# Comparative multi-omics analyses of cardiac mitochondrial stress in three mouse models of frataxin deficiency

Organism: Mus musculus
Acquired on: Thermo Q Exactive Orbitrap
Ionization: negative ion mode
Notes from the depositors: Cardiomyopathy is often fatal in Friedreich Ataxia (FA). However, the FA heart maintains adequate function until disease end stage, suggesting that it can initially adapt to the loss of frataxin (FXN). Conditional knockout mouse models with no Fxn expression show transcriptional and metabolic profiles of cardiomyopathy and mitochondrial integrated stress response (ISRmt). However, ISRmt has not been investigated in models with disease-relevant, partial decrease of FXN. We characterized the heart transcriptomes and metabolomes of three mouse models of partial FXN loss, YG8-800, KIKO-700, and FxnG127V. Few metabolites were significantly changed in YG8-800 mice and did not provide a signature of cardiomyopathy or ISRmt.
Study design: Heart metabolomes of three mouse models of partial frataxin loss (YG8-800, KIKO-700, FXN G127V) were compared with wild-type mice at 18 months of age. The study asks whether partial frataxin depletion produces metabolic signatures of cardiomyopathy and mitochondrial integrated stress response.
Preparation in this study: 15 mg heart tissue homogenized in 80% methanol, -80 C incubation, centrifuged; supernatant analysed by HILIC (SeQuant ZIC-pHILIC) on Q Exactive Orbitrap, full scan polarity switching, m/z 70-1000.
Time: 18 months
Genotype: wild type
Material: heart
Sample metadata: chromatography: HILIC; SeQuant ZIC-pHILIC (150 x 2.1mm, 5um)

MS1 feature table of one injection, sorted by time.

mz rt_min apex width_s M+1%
281.051 8.07 6.3e4 15 -
345.015 8.07 4.7e4 70 -
328.045 8.07 4.1e4 6 -
289.986 8.07 3.5e4 13 -
217.083 8.07 3.1e4 9 -
552.999 8.07 3.0e4 10 -
133.031 8.07 2.6e4 10 -
233.078 8.09 1.8e5 11 15
261.046 8.09 1.7e5 11 8
269.055 8.09 1.6e5 10 -
293.033 8.09 7.4e4 5 -
114.024 8.09 6.6e4 13 -
300.112 8.09 6.0e4 13 -
925.708 8.09 5.3e4 9 -
298.989 8.09 3.9e4 9 -
271.052 8.09 3.7e4 10 -
434.108 8.09 3.7e4 36 -
247.013 8.09 3.4e4 14 -
211.009 8.09 2.6e4 11 -
115.020 8.12 2.1e5 13 -
296.073 8.12 1.0e5 13 -
143.046 8.12 1.0e5 11 -
287.990 8.12 9.8e4 13 -
128.072 8.12 8.8e4 11 -
71.014 8.12 8.8e4 15 -
291.057 8.12 7.0e4 9 -
192.998 8.12 5.3e4 11 -
217.012 8.12 4.6e4 6 -
185.012 8.12 4.2e4 11 -
283.041 8.12 3.3e4 8 -
270.975 8.14 1.5e5 14 -
114.936 8.14 8.0e4 92 -
125.001 8.14 7.5e4 14 -
387.026 8.14 7.3e4 71 -
146.983 8.14 6.9e4 13 -
312.130 8.14 2.7e4 8 -
231.036 8.16 2.5e5 18 19
258.075 8.16 1.8e5 9 -
285.094 8.16 1.1e5 11 -
174.002 8.16 9.5e4 14 -
313.039 8.16 9.1e4 19 -
202.029 8.16 4.0e4 11 -
280.067 8.16 3.3e4 11 -
126.998 8.16 3.2e4 10 -
174.955 8.16 2.9e4 68 -
320.116 8.16 2.9e4 5 -
434.095 8.16 2.5e4 20 -
238.968 8.16 2.5e4 10 -
89.228 8.16 2.4e4 10 -
260.072 8.18 4.4e4 10 -
280.978 8.18 3.2e4 25 -
94.972 8.20 9.2e4 255 -
223.039 8.20 5.3e4 10 -
263.094 8.20 4.5e4 8 -
229.997 8.20 4.4e4 17 -
201.057 8.20 2.8e4 6 -
255.108 8.20 2.3e4 8 -
228.085 8.20 2.2e4 13 -
340.987 8.20 2.2e4 51 -
83.014 8.20 2.1e4 50 -
92.975 8.22 2.8e5 257 -
225.098 8.22 9.7e4 10 -
89.030 8.22 9.0e4 18 -
264.052 8.22 4.3e4 10 -
150.019 8.22 4.2e4 24 -
141.012 8.22 3.9e4 45 -
431.586 8.22 3.0e4 23 -
217.035 8.22 2.9e4 10 -
281.249 8.22 2.1e4 100 -
155.010 8.22 1.9e4 17 -
201.053 8.24 2.7e5 10 7
194.046 8.24 6.5e4 11 -
346.055 8.24 2.5e4 9 -
178.978 8.24 2.4e4 37 -
368.977 8.24 2.1e4 9 -
223.020 8.26 2.5e5 84 -
195.906 8.26 5.4e4 13 -
504.093 8.26 3.7e4 10 -
282.156 8.26 3.4e4 6 -
272.883 8.26 2.5e4 13 -
229.000 8.26 2.4e4 68 -
144.002 8.26 2.2e4 11 -
208.935 8.29 1.2e5 19 -
134.895 8.29 1.1e5 37 -
151.999 8.29 4.2e4 87 -
172.062 8.29 4.0e4 17 -
136.892 8.29 3.7e4 34 -
228.072 8.29 3.5e4 9 -
422.090 8.29 3.4e4 10 -
119.031 8.29 3.1e4 23 -
177.031 8.29 2.5e4 40 -
234.976 8.29 2.4e4 44 -
148.040 8.29 2.0e4 22 -
198.075 8.31 2.1e5 11 -
258.083 8.31 6.5e4 10 -
210.932 8.31 5.1e4 17 -
174.030 8.31 5.1e4 11 -
313.114 8.31 4.8e4 10 -
289.069 8.31 3.2e4 9 -
76.012 8.31 2.8e4 141 -
